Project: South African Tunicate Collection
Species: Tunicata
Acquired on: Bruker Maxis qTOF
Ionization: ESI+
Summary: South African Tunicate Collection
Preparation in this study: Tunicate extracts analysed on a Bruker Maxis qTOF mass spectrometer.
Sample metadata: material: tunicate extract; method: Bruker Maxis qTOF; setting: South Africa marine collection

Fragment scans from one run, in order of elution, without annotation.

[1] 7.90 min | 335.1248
mzs = [105.0348,127.0007,132.0571,149.0594,150.0683,161.1464,165.1331,171.1118,203.0668,209.1867,221.1111,282.1443,289.2059,294.1862,317.2048,333.1655,333.3144,335.1267];
intensities = [4,5,4,4,4,5,4,4,3,3,6,4,4,8,3,20,3,100];

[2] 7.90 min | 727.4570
mzs = [163.0861,184.0730,217.1290,333.1716,335.1179,337.1043,337.2522,413.2679,415.2018,417.2930,469.1820,475.2000,477.2247,724.4469,724.4929,725.3268,727.4626];
intensities = [8,16,7,7,13,9,9,7,6,5,6,8,6,7,12,8,100];

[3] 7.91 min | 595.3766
mzs = [159.1155,213.0881,283.2249,284.2242,285.2283,311.0927,317.1717,317.2453,333.1713,335.1256,337.1087,353.2147,410.2199,433.2984,509.2779,559.3301,593.3532,595.3796];
intensities = [9,9,35,14,12,8,9,8,10,29,12,12,8,8,10,9,10,100];

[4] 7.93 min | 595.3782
mzs = [184.0778,218.2161,269.1353,283.2277,291.2321,295.1073,301.1398,309.2287,317.1819,317.2457,319.2211,321.2390,323.1222,335.1249,337.1017,553.2124,592.4100,595.3796];
intensities = [10,8,7,21,7,7,28,7,10,7,8,7,8,13,11,7,10,100];

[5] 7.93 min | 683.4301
mzs = [133.0644,133.0896,184.0706,196.0971,224.0838,257.1636,270.0496,301.1425,337.1074,339.1388,365.1393,373.1847,390.0784,405.1971,407.2227,679.4537,680.3555,683.4324];
intensities = [8,7,9,7,9,7,7,14,9,7,7,6,7,9,14,9,6,100];

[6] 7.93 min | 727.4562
mzs = [121.0954,184.0754,281.1425,331.1666,333.1624,334.1670,339.3695,359.2084,365.1340,379.8511,415.2068,423.2112,450.2083,466.3145,723.5092,724.4227,725.3468,727.4562];
intensities = [8,30,9,6,8,9,9,14,7,8,10,7,8,8,7,15,8,100];

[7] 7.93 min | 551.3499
mzs = [105.0355,186.0852,233.1194,243.1267,244.0890,273.1486,273.1810,277.1750,277.2182,295.1663,297.1848,301.1399,302.1511,303.1481,319.1590,548.3837,549.3947,551.3542];
intensities = [8,5,8,7,7,5,8,8,8,7,7,46,9,5,6,12,8,100];

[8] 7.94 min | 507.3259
mzs = [104.1081,259.1160,281.2459,300.1578,301.1422,302.1428,303.1503,391.2223,401.7479,435.2289,505.3166,507.3288];
intensities = [6,6,4,5,100,23,10,4,4,5,5,41];

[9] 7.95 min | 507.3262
mzs = [184.0732,233.0744,301.1408,302.1456,303.1447,505.3118,507.3260];
intensities = [4,6,100,13,6,4,52];

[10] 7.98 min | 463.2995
mzs = [183.1877,187.0878,199.0956,200.0325,209.1867,231.1681,250.2424,309.1537,317.1727,337.1618,379.2044,404.2610,406.0689,422.1474,449.2817,460.3336,461.7180,463.3040];
intensities = [10,8,13,7,9,7,8,7,11,12,10,8,7,8,10,9,8,100];

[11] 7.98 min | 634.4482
mzs = [184.0697,209.1895,247.2137,301.1382,319.1521,329.2537,353.2124,355.2881,357.1790,359.2120,359.2551,381.2015,427.0734,471.3402,526.2320,617.4066,618.4330,634.4474];
intensities = [18,24,24,27,15,15,21,18,22,21,16,18,16,15,17,31,23,100];

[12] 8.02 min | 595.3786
mzs = [170.0943,184.0749,243.1234,283.2223,284.2274,301.1392,302.1450,317.2151,317.2455,318.2084,321.1942,333.1702,337.1032,338.1040,361.2704,509.2753,593.4291,595.3816];
intensities = [2,2,2,3,2,4,2,2,2,2,2,4,3,2,2,2,2,100];

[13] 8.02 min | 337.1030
mzs = [107.0875,151.0778,201.1117,221.1092,233.1048,249.1988,254.1751,271.0514,281.2650,295.1336,299.1500,315.1700,319.2691,321.2818,335.1765,335.2656,337.1056];
intensities = [8,6,9,9,8,5,8,8,5,6,8,6,9,10,7,10,100];

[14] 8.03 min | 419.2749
mzs = [131.0512,131.0831,142.0591,152.0486,191.1781,209.1138,209.1918,210.1936,211.1724,289.1807,291.1004,348.3244,377.1013,402.3539,416.2377,417.1509,417.2635,419.2776];
intensities = [4,4,8,4,5,3,32,12,4,4,3,4,4,3,4,3,4,100];

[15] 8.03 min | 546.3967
mzs = [133.0878,177.1152,209.1858,213.1115,247.2106,283.2284,291.2350,301.1363,315.1788,335.2470,337.1043,341.2306,403.2284,409.7773,499.3710,529.3736,530.3821,546.4034];
intensities = [20,19,18,16,28,42,22,26,14,15,21,19,19,15,18,86,24,100];

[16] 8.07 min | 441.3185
mzs = [89.0597,121.0652,131.0875,209.1892,231.1720,232.1753,233.1483,233.1819,235.0886,235.1690,236.1641,249.1832,291.2276,306.1802,315.1809,341.2780,376.3556,422.3861];
intensities = [6,6,6,10,100,22,7,11,7,7,6,18,10,6,26,6,8,7];

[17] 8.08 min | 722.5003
mzs = [151.0373,177.1161,184.0726,188.0141,237.1069,247.2034,262.1506,291.2298,311.2593,333.1630,337.1077,375.2455,401.2346,451.2487,705.4744,705.4874,720.5458,722.5010];
intensities = [20,17,16,19,16,14,20,15,15,14,13,24,26,20,37,37,19,100];

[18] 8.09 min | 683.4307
mzs = [175.1047,184.0731,230.1110,259.1140,327.1892,331.1790,333.1704,375.2450,398.3275,402.2404,414.3030,480.2376,597.3275,598.3261,604.2748,679.4669,680.4794,683.4326];
intensities = [1,1,2,1,1,1,1,3,1,1,1,1,1,1,1,2,2,100];

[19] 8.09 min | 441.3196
mzs = [144.0775,165.0896,196.0806,209.1892,210.1931,221.1865,231.1708,232.1767,234.1887,249.1812,291.2289,313.6936,315.1805,316.1839,333.2463,363.2988,439.3037,441.3141];
intensities = [7,9,8,12,9,10,100,17,8,24,12,7,42,15,8,7,8,18];

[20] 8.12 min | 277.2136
mzs = [119.0883,134.1005,140.1090,149.0230,150.0260,169.9975,188.0903,194.1804,201.0513,204.1036,219.2149,237.1666,245.2359,263.1902,275.1630,275.2014,275.2389,277.2160];
intensities = [8,8,10,100,10,7,7,6,10,7,6,6,6,7,11,34,12,18];

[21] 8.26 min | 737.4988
mzs = [168.0750,184.0718,253.1357,332.2573,334.1708,337.1094,359.2539,375.2024,375.2567,385.2057,412.2542,419.2146,427.2974,439.2697,486.7402,737.4993];
intensities = [4,16,7,4,6,8,6,4,8,6,5,6,6,5,6,100];

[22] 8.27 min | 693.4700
mzs = [88.0098,228.1241,245.1841,255.9883,261.1916,290.0965,305.1437,337.0974,363.2494,377.2202,385.2232,391.2796,399.2766,430.2993,465.8426,580.8011,691.4688,693.4742];
intensities = [7,11,7,9,9,7,9,10,9,12,8,6,8,6,8,8,6,100];

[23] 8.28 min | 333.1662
mzs = [147.0849,149.0595,168.1434,240.2733,260.1932,289.2549,291.1784,292.2654,293.1780,293.2617,300.2238,311.2838,330.3383,331.1432,331.2243,331.2584,333.1674];
intensities = [7,8,10,10,7,5,6,15,5,5,7,5,7,10,46,16,100];

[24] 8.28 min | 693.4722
mzs = [162.9084,184.0751,337.1073,375.2532,376.2562,383.2735,388.2089,397.7087,411.2798,412.2484,467.2770,583.3831,593.2672,689.5218,691.5410,693.4776];
intensities = [5,4,3,5,3,4,5,5,5,9,3,5,5,4,4,100];

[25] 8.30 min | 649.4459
mzs = [131.9248,182.1951,213.0507,270.2794,276.7324,333.1729,337.1080,338.1078,347.2564,349.2718,350.1755,361.2343,399.2164,414.1815,441.2115,647.3499,647.4036,649.4500];
intensities = [4,3,3,4,3,4,10,6,3,4,5,4,3,4,3,4,3,100];

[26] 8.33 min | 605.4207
mzs = [110.0618,184.0673,251.1006,297.2401,298.2482,309.2751,311.2521,331.2653,333.1657,337.0987,364.1208,365.1402,390.3667,464.7838,587.4022,601.4651,602.6733,605.4245];
intensities = [4,4,3,4,5,4,4,3,5,10,3,3,3,4,5,4,3,100];

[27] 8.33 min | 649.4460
mzs = [139.1081,161.0910,210.8673,335.1665,337.1031,337.1773,338.1093,349.1703,349.2715,361.2342,388.2628,391.1992,550.4620,561.4396,603.3912,628.4614,646.3030,649.4484];
intensities = [8,8,8,12,27,6,7,8,10,8,9,7,8,8,9,9,9,100];

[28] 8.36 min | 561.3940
mzs = [133.0841,271.2899,273.1827,275.2607,292.2657,294.2802,297.2406,298.2445,301.1464,309.2732,311.2584,323.2573,337.1055,362.2539,411.2964,543.2442,543.3901,561.3958];
intensities = [6,5,5,7,7,7,8,5,5,5,4,8,5,5,4,4,8,100];

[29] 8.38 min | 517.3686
mzs = [184.0684,223.2061,228.2318,239.2039,247.2068,292.2639,293.2644,294.2654,295.2254,297.2407,298.2461,299.2410,309.2745,310.2749,381.1841,499.3686,515.3605,517.3716];
intensities = [7,14,6,5,6,33,13,5,7,88,11,5,8,8,5,8,7,100];

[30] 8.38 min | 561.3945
mzs = [122.0124,177.1215,266.2564,292.2618,293.2619,294.2836,295.2232,297.2379,309.2829,321.2368,337.1064,338.1064,339.1698,341.2098,357.2334,493.1111,555.8931,561.3983];
intensities = [7,7,7,22,11,8,8,45,8,9,11,14,8,11,7,7,8,100];

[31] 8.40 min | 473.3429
mzs = [147.0747,223.2054,235.2005,245.1884,249.1836,250.2119,251.2006,252.2066,253.2137,254.2239,296.2022,301.1861,333.2684,340.2611,455.3446,470.3555,471.2607,473.3462];
intensities = [4,11,6,12,11,5,5,5,9,5,5,6,5,5,5,5,5,100];

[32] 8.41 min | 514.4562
mzs = [141.9608,223.2056,224.2049,245.1870,264.1920,275.2024,279.2275,289.1742,290.2527,291.2253,292.2617,293.2568,294.2779,297.2400,310.2676,495.4080,512.3239,512.4135];
intensities = [6,20,10,13,6,6,5,5,6,6,100,28,13,10,10,7,7,6];

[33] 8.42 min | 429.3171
mzs = [153.1277,173.0944,209.1525,209.1906,223.2054,224.2138,264.2039,270.2838,357.2260,359.2375,377.2454,386.7977,395.2529,409.7803,426.2158,427.2871,427.3419,429.3175];
intensities = [7,5,5,39,51,11,7,5,8,7,6,5,5,5,7,13,6,100];

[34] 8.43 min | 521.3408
mzs = [151.1519,223.2025,235.1693,240.2020,297.2405,298.2413,299.1632,299.2012,300.1999,301.1439,301.1794,301.2120,303.2251,378.8003,416.4459,501.3628,507.4956,521.3425];
intensities = [5,12,5,7,57,23,12,9,7,25,6,7,6,6,5,8,5,100];

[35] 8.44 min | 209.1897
mzs = [97.0629,107.0888,111.0773,112.0863,121.1049,122.1021,123.0783,135.1117,149.0564,153.1236,154.0410,167.1029,193.1616,194.1261,199.1445,207.1375,207.1722,209.1901];
intensities = [7,5,7,4,8,6,4,5,4,6,4,4,8,4,4,4,5,100];

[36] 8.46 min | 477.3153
mzs = [171.0673,180.0284,223.2076,237.1816,239.1980,245.1867,248.0967,253.2123,257.1975,270.2778,277.1353,297.2422,337.1586,338.1640,372.7871,474.3425,475.2754,477.3176];
intensities = [7,7,14,8,5,10,5,16,10,6,7,10,7,6,7,6,6,100];

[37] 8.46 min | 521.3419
mzs = [223.2080,297.2402,298.2441,300.1737,301.1440,311.2578,325.2220,330.2069,357.1684,506.3402,521.3423];
intensities = [12,100,14,8,7,9,5,4,5,4,63];

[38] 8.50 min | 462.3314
mzs = [123.0799,153.1317,167.1416,183.1367,185.1407,223.2056,224.2059,236.1800,237.1832,239.2018,240.2047,241.2081,250.0632,399.2926,445.3239,459.3121];
intensities = [5,8,8,16,8,49,10,4,6,100,23,13,5,5,7,4];

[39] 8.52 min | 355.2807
mzs = [95.0972,101.0405,139.0860,157.1034,189.0865,259.1376,313.2939,317.2430,331.3060,332.3019,335.2888,338.3371,342.2005,345.9818,353.1524,353.2099,353.2360,355.2822];
intensities = [5,11,6,5,5,7,6,7,21,7,5,6,7,8,9,8,9,100];

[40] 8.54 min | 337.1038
mzs = [84.0896,239.2014,265.2152,276.9370,279.2243,307.7340,309.2805,316.6559,319.2668,319.3059,320.2708,320.2931,321.2761,322.3467,335.1789,335.2144,335.2612,337.1049];
intensities = [7,7,7,7,8,7,6,9,6,6,7,9,11,22,12,9,16,100];

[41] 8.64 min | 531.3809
mzs = [95.0817,124.0860,184.0753,223.2038,277.2201,294.2816,297.2364,307.2619,309.2838,310.2496,310.2865,311.2550,312.2562,323.0621,327.2292,459.1198,475.3025,531.3849];
intensities = [7,7,9,9,9,10,11,9,9,7,8,100,25,8,10,8,8,41];

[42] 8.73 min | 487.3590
mzs = [157.0825,173.1131,230.1868,259.2030,263.1996,268.2305,277.2157,291.2091,353.2112,414.2779,427.1440,442.4116,445.2587,457.3701,472.2562,485.1126,485.3385,487.3608];
intensities = [1,1,1,1,1,2,1,1,2,1,1,1,1,1,1,1,1,100];

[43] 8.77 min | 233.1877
mzs = [51.0320,107.0921,108.0595,109.0687,119.0858,121.0656,135.1177,137.0926,147.1143,149.1022,149.1328,151.1133,158.1096,187.1669,217.1924,221.0992,231.1754,233.1875];
intensities = [22,46,21,22,27,37,28,29,19,19,19,22,19,21,29,21,26,100];

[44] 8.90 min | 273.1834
mzs = [77.0539,105.0692,110.1076,173.1312,187.0737,189.0914,190.0975,197.0789,202.0997,212.1165,215.1804,224.1079,230.2239,231.1706,253.2529,262.1826,271.1996,273.1835];
intensities = [7,9,7,10,9,18,16,7,25,8,7,7,11,8,10,8,22,100];

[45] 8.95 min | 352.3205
mzs = [97.9714,157.0423,293.2532,313.2234,313.2953,314.2925,331.3054,332.3077,333.8890,334.3045,334.3466,335.2877,335.3462,337.3138,338.3484,339.1536,343.3012,352.3213];
intensities = [29,28,36,38,39,31,82,42,28,28,66,35,36,32,29,30,32,100];

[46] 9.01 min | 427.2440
mzs = [109.1040,149.0203,167.1030,193.1177,193.1614,211.2080,229.1588,259.1932,260.1451,301.1454,312.7082,315.1200,317.1219,361.3569,381.2437,405.2601,425.1808,427.2458];
intensities = [6,4,7,7,4,6,5,4,4,6,4,6,5,4,3,4,5,100];

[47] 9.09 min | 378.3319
mzs = [95.0829,135.1213,265.2560,321.2341,335.1952,348.3048,355.1531,360.3310,360.3595,378.3338];
intensities = [7,6,12,14,12,6,6,6,11,100];

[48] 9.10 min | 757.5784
mzs = [168.0780,184.0733,185.0757,186.0854,254.1684,264.2331,276.2326,378.3359,544.4290,544.4626,548.4767,562.4849,578.4315,598.4676,724.5446,740.5502,742.5461,757.5803];
intensities = [10,100,6,6,6,8,18,9,7,7,10,13,12,7,7,7,11,35];

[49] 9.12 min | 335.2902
mzs = [107.0831,121.0977,191.1108,203.1443,217.1541,223.1769,223.2000,233.1955,261.2227,263.2406,270.0989,293.1744,303.3069,321.3102,333.1677,333.2390,333.2778,335.2906];
intensities = [9,11,12,11,11,11,9,14,11,10,11,13,14,12,100,27,29,33];

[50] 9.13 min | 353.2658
mzs = [97.0449,97.1021,121.1067,135.1138,295.2843,303.3008,313.2911,321.3147,323.2418,331.3044,333.2797,333.7946,334.3502,335.3078,338.2751,338.3426,351.2746,353.2660];
intensities = [16,10,10,9,9,8,15,21,8,26,9,8,11,12,10,100,11,53];

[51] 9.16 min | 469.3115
mzs = [125.0026,217.0938,223.2039,235.1679,237.1882,237.2201,251.2386,255.2274,259.2017,260.2045,263.1627,411.2513,452.3849,466.3127,467.3089,469.3124];
intensities = [7,8,11,7,9,28,12,6,12,10,7,5,7,10,7,100];

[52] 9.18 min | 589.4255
mzs = [184.0777,191.1797,297.2401,311.2564,317.2408,323.2014,327.2290,333.1681,337.1056,337.2698,337.3092,411.3624,412.3645,416.3978,428.3795,429.3705,587.3973,589.4294];
intensities = [14,9,13,19,14,9,11,13,20,9,16,64,22,9,10,19,11,100];

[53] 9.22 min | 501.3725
mzs = [109.0973,195.1764,233.2245,237.2263,249.2213,251.2368,252.2405,501.3741];
intensities = [4,5,5,7,9,100,29,27];

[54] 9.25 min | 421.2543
mzs = [109.0999,123.1175,125.0590,135.1200,153.0513,154.0569,171.0653,171.0988,171.1374,172.1419,205.1625,260.2028,297.7307,360.3576,362.2687,398.3317,419.2943,421.2565];
intensities = [6,6,10,5,14,9,10,8,9,6,6,6,7,6,6,9,11,100];

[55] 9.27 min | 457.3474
mzs = [138.0969,209.1895,210.1898,237.2264,243.2315,251.2400,252.2462,412.8312,424.3127,440.3349,455.2765,455.3415,457.3510];
intensities = [4,15,3,3,5,21,17,4,3,3,4,6,100];

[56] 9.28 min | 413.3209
mzs = [125.0632,135.0799,171.0618,188.1564,203.1138,227.1300,251.2364,259.1619,273.0281,287.1816,288.2369,375.2300,395.3252,399.3416,404.3277,410.3358,411.2284,413.3253];
intensities = [6,7,6,7,6,6,10,6,8,6,7,6,9,6,10,9,7,100];

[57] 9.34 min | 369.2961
mzs = [161.1263,173.1315,184.0739,268.2740,295.1436,310.3391,328.1654,335.2575,350.3390,367.1323,367.1665,367.2233,367.3372,369.2983];
intensities = [2,3,6,3,3,5,4,4,4,3,2,3,2,100];

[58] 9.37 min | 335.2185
mzs = [129.9423,137.1282,139.0212,149.0277,168.0272,223.0922,249.1473,292.2618,293.1700,297.2280,319.2838,333.1660,333.2415,333.2801,333.3319,335.2187];
intensities = [4,3,5,4,7,10,3,5,4,4,7,36,4,10,6,100];

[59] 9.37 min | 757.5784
mzs = [131.8445,184.0733,184.9910,185.0745,220.1951,222.1353,292.2260,335.2307,338.1242,384.3573,576.4612,577.5549,578.4760,741.5123,742.5347,744.4109,755.4387,757.5861];
intensities = [8,100,7,9,8,7,10,11,15,8,9,7,8,9,10,7,10,40];

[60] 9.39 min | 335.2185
mzs = [105.0336,111.0529,111.0823,121.0988,149.0256,161.1313,219.2107,223.0895,225.1394,275.2377,293.1669,331.9123,333.1645,333.2426,333.2804,335.2199];
intensities = [5,5,3,6,4,5,5,8,5,4,6,4,36,7,12,100];

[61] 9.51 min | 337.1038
mzs = [149.0303,149.0972,169.1533,234.9515,277.2029,293.1694,295.2021,297.2190,317.2779,318.2508,334.1766,335.1218,335.1842,335.2603,335.2816,337.1053];
intensities = [5,6,6,6,5,4,5,6,9,7,4,5,6,4,6,100];

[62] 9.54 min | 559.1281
mzs = [223.0679,225.0679,239.1528,251.0617,252.0490,259.2032,267.9987,269.0077,281.0556,283.7069,305.2476,373.0973,421.0500,430.3633,539.4419,557.3860,557.4485,559.1337];
intensities = [9,7,8,8,9,9,8,7,10,8,5,9,7,5,9,7,9,100];

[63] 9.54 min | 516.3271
mzs = [119.0516,158.1138,165.0530,175.1077,184.0728,202.1242,203.1282,248.1252,251.2417,265.2558,287.1206,287.2251,303.2332,333.1632,344.1857,478.3079,514.3420,516.3248];
intensities = [9,11,11,12,12,8,6,18,11,16,9,11,14,11,9,9,6,100];

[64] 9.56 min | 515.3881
mzs = [135.1152,202.1240,221.1170,230.1104,248.1222,251.1716,265.2541,265.2898,266.1360,288.1170,299.0646,344.1814,359.0353,383.2899,407.3488,428.4147,513.3314,515.3912];
intensities = [3,10,5,4,3,4,4,3,5,2,3,3,2,3,3,3,3,100];

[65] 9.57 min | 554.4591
mzs = [207.0334,223.0650,224.0652,225.0432,227.0416,267.0011,281.0542,283.0540,285.0112,297.0821,299.0614,300.0664,355.0699,357.0665,371.1019,372.1012,373.0991,445.1198];
intensities = [17,48,23,35,12,27,20,11,33,25,31,10,28,14,100,46,26,13];

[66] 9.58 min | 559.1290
mzs = [209.0280,223.0675,224.0663,225.0614,226.0642,227.0435,285.0107,286.0112,287.0097,288.0170,299.0603,300.0629,301.0607,302.0665,357.0645,372.1039,373.1017,559.1303];
intensities = [3,3,3,5,4,3,5,3,3,3,4,4,5,3,3,4,5,100];

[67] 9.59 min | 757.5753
mzs = [68.8935,125.0010,184.0742,185.0762,317.2378,367.3198,437.2993,548.4736,740.5396,754.5404,757.5728];
intensities = [5,5,100,14,5,4,5,5,4,5,14];

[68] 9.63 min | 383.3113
mzs = [184.0745,236.1662,242.1840,347.2955,362.3808,363.3778,373.3082,374.2968,381.1994,381.2820,383.3147];
intensities = [12,4,3,3,5,12,4,4,3,4,100];

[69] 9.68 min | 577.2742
mzs = [128.0630,152.0494,287.2425,311.2475,339.2382,339.2871,373.1907,435.3790,447.1218,449.1978,458.7702,521.2099,541.3914,575.2778,575.3908,575.5056,577.2756];
intensities = [8,18,7,6,8,6,10,8,9,8,8,10,5,6,15,14,100];

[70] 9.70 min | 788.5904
mzs = [125.0020,168.0828,184.0737,241.1931,245.2220,286.2719,289.2173,317.1804,589.4944,604.5278,605.5296,605.5738,606.5107,608.5281,630.4680,770.5821,786.5779,788.5942];
intensities = [11,8,100,5,5,5,7,6,5,12,9,8,7,7,5,9,8,18];

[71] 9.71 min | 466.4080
mzs = [97.1035,227.2375,228.2396,237.2240,239.1484,239.2381,240.2385,245.2544,339.2496,357.1994,360.3246,449.3868,450.3853,463.2537,463.3402,463.4332,464.3046,464.3406];
intensities = [7,100,20,7,18,53,17,6,7,8,8,33,8,7,7,6,8,6];

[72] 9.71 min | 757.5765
mzs = [112.0256,124.9997,168.0791,184.0742,185.0786,186.0760,251.2378,333.1710,383.3140,575.5530,592.4911,739.5474,755.5393,757.5824];
intensities = [5,6,8,100,12,5,4,19,6,5,7,6,6,25];

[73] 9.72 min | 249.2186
mzs = [95.0819,96.0891,105.0720,111.0824,121.1024,123.1163,125.0942,136.0918,145.1062,173.1317,181.0820,194.2087,215.0993,233.2253,247.2069,247.2444,249.2223];
intensities = [25,26,28,28,31,13,12,19,19,18,18,15,19,23,25,12,100];

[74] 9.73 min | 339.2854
mzs = [113.0616,125.0919,179.1548,249.1484,293.1746,299.2274,299.2603,300.2382,307.2766,319.2980,321.3219,337.1042,337.1983,337.2649,339.2876];
intensities = [5,4,5,3,6,6,6,5,4,4,7,49,18,5,100];
